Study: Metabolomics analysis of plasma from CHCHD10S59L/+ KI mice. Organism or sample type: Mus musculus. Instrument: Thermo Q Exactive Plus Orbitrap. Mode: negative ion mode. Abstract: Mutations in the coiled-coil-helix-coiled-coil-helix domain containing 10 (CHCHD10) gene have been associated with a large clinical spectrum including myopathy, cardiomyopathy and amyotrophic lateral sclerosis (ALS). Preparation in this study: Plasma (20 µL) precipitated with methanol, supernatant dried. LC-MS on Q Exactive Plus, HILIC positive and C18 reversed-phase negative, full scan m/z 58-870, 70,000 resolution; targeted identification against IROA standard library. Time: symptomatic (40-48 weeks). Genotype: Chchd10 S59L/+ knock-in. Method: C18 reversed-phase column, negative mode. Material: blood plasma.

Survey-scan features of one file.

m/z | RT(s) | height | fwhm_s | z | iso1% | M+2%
275.846 | 96 | 3.9e5 | 5 | - | - | -
185.993 | 96 | 3.9e5 | 6 | - | - | -
311.883 | 96 | 2.8e5 | 3 | - | - | -
362.946 | 96 | 2.8e5 | 5 | - | - | -
270.979 | 96 | 2.4e5 | 4 | - | - | -
278.915 | 96 | 2.3e5 | 3 | - | - | -
268.964 | 96 | 1.7e5 | 6 | - | - | -
355.995 | 96 | 1.5e5 | 3 | - | - | -
298.906 | 96 | 1.4e5 | 6 | - | - | -
372.974 | 97 | 7.3e5 | 4 | 1 | 17 | -
262.929 | 97 | 4.5e5 | 3 | - | - | -
196.022 | 97 | 4.3e5 | 8 | - | - | -
296.039 | 97 | 4.0e5 | 5 | 1 | 14 | -
286.882 | 97 | 3.4e5 | 6 | - | - | -
291.878 | 97 | 3.1e5 | 7 | - | - | -
439.032 | 97 | 2.8e5 | 3 | - | - | -
456.012 | 97 | 2.4e5 | 2 | - | - | -
407.957 | 97 | 1.9e5 | 3 | - | - | -
264.926 | 97 | 1.5e5 | 3 | - | - | -
279.060 | 97 | 7.1e5 | 5 | - | - | -
271.877 | 97 | 4.8e5 | 9 | - | - | -
244.963 | 97 | 3.8e5 | 5 | - | - | -
381.943 | 97 | 3.0e5 | 5 | - | - | -
313.881 | 97 | 1.7e5 | 4 | - | - | -
298.883 | 97 | 1.6e5 | 4 | - | - | -
219.932 | 97 | 1.4e5 | 4 | - | - | -
347.963 | 97 | 1.4e5 | 2 | - | - | -
326.971 | 97 | 4.3e5 | 10 | - | - | -
130.050 | 97 | 2.9e5 | 5 | - | - | -
254.897 | 97 | 2.8e5 | 6 | - | - | -
257.994 | 97 | 2.0e5 | 7 | - | - | -
226.012 | 97 | 1.8e5 | 5 | - | - | -
389.886 | 97 | 1.6e5 | 4 | - | - | -
187.991 | 97 | 1.6e5 | 6 | - | - | -
217.931 | 97 | 1.5e5 | 6 | - | - | -
219.077 | 97 | 1.5e5 | 3 | - | - | -
129.031 | 97 | 4.4e5 | 5 | - | - | -
118.926 | 98 | 5.4e5 | 10 | - | - | -
247.985 | 98 | 3.9e5 | 8 | - | - | -
244.046 | 98 | 3.3e5 | 4 | - | - | -
177.040 | 98 | 2.0e5 | 7 | - | - | -
229.960 | 98 | 1.4e5 | 5 | - | - | -
164.011 | 98 | 3.0e5 | 6 | - | - | -
295.034 | 98 | 2.2e5 | 4 | - | - | -
118.932 | 98 | 1.9e5 | 12 | - | - | -
458.064 | 98 | 4.2e5 | 4 | 1 | 21 | -
196.028 | 98 | 4.0e5 | 10 | - | - | -
174.828 | 98 | 1.8e5 | 1 | - | - | -
317.045 | 98 | 1.5e5 | 4 | - | - | -
130.038 | 98 | 6.0e5 | 6 | - | - | -
410.009 | 98 | 4.5e5 | 5 | 1 | 19 | -
383.940 | 98 | 2.3e5 | 5 | 1 | 19 | -
428.016 | 98 | 1.7e5 | 4 | - | - | -
355.948 | 98 | 1.5e5 | 2 | - | - | -
228.960 | 99 | 2.3e5 | 3 | - | - | -
290.929 | 99 | 2.3e5 | 3 | - | - | -
336.948 | 99 | 1.7e5 | 4 | - | - | -
225.966 | 99 | 1.7e5 | 4 | - | - | -
264.964 | 99 | 1.7e5 | 6 | - | - | -
429.978 | 99 | 1.6e5 | 4 | - | - | -
268.044 | 99 | 8.7e5 | 4 | 1 | 11 | -
441.085 | 99 | 8.6e5 | 4 | 1 | 25 | -
358.048 | 99 | 8.3e5 | 5 | 1 | 20 | -
153.868 | 99 | 7.2e5 | 3 | - | - | -
144.923 | 99 | 5.4e5 | 22 | - | - | -
334.951 | 99 | 4.4e5 | 5 | - | - | -
155.865 | 99 | 4.1e5 | 4 | - | - | -
443.137 | 99 | 2.5e5 | 3 | - | - | -
246.935 | 99 | 4.7e5 | 3 | - | - | -
315.050 | 99 | 4.1e5 | 4 | 1 | 23 | -
135.894 | 99 | 3.8e5 | 3 | - | - | -
315.953 | 99 | 3.4e5 | 5 | - | - | -
344.979 | 99 | 2.4e5 | 5 | - | - | -
132.899 | 99 | 2.3e5 | 2 | - | - | -
248.932 | 99 | 2.0e5 | 3 | - | - | -
245.878 | 99 | 1.5e5 | 5 | - | - | -
412.061 | 99 | 5.4e5 | 4 | 1 | 13 | -
364.997 | 99 | 3.3e5 | 3 | 1 | 17 | -
316.943 | 99 | 2.4e5 | 6 | - | - | -
432.120 | 99 | 2.4e5 | 3 | - | - | -
285.023 | 99 | 2.2e5 | 4 | - | - | -
337.003 | 99 | 2.1e5 | 4 | - | - | -
310.042 | 99 | 1.4e5 | 3 | - | - | -
324.094 | 99 | 1.4e5 | 3 | - | - | -
130.086 | 100 | 8.0e5 | 5 | - | - | -
430.069 | 100 | 4.8e5 | 3 | 1 | 25 | -
257.028 | 100 | 4.1e5 | 4 | - | - | -
347.031 | 100 | 4.0e5 | 5 | - | - | -
301.026 | 100 | 2.5e5 | 4 | - | - | -
174.977 | 100 | 1.4e5 | 5 | - | - | -
284.018 | 100 | 2.3e5 | 4 | - | - | -
292.926 | 100 | 2.1e5 | 3 | - | - | -
256.937 | 100 | 1.6e5 | 3 | - | - | -
243.881 | 100 | 7.5e5 | 6 | - | - | -
287.958 | 100 | 7.5e5 | 4 | 1 | 11 | -
99.924 | 100 | 6.1e5 | 5 | - | - | -
235.919 | 100 | 2.4e5 | 4 | - | - | -
174.828 | 100 | 2.4e5 | 3 | - | - | -
200.971 | 100 | 1.9e5 | 4 | - | - | -
256.105 | 101 | 3.0e5 | 4 | - | - | -
